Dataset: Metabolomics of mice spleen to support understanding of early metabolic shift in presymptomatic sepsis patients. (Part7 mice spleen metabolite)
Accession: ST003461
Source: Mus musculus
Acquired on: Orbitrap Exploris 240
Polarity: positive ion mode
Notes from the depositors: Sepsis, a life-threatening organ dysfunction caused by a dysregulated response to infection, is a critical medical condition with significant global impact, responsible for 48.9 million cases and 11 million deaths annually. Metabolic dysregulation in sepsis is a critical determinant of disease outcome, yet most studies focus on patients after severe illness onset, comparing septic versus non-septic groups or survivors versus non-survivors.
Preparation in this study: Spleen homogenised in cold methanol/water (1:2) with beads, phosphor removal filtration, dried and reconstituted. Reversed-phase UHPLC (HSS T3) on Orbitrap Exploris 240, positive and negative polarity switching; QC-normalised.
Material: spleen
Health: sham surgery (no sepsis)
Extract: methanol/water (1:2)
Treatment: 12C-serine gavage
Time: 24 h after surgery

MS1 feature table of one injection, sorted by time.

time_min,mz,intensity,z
6.13,185.071,2.3e5,-
6.13,357.213,2.2e5,-
6.13,171.113,2.1e5,-
6.13,158.118,1.9e5,-
6.14,581.839,1.7e6,2
6.14,276.134,8.9e5,1
6.14,579.275,7.5e5,-
6.14,640.839,5.2e5,2
6.14,314.181,4.3e5,-
6.14,414.236,4.0e5,3
6.14,297.154,3.5e5,-
6.14,247.129,3.4e5,-
6.14,701.722,2.8e5,-
6.14,515.330,2.6e5,-
6.16,510.261,1.3e6,2
6.16,387.272,1.3e6,-
6.16,284.101,9.8e5,-
6.16,227.079,8.3e5,-
6.16,295.165,7.8e5,-
6.16,130.086,5.7e5,-
6.16,159.092,5.0e5,-
6.16,441.228,4.8e5,-
6.16,251.137,3.6e5,-
6.16,72.081,3.5e5,-
6.16,390.143,3.2e5,-
6.16,602.333,3.1e5,-
6.16,492.281,3.0e5,-
6.16,916.932,3.0e5,-
6.16,305.022,2.8e5,-
6.16,415.303,2.8e5,-
6.16,661.336,2.3e5,-
6.16,763.941,2.2e5,-
6.16,917.133,2.2e5,-
6.16,185.165,2.0e5,-
6.16,614.866,1.8e5,-
6.17,566.568,1.8e6,-
6.17,566.317,1.5e6,2
6.17,580.823,1.0e6,-
6.17,253.152,1.0e6,-
6.17,773.762,1.0e6,3
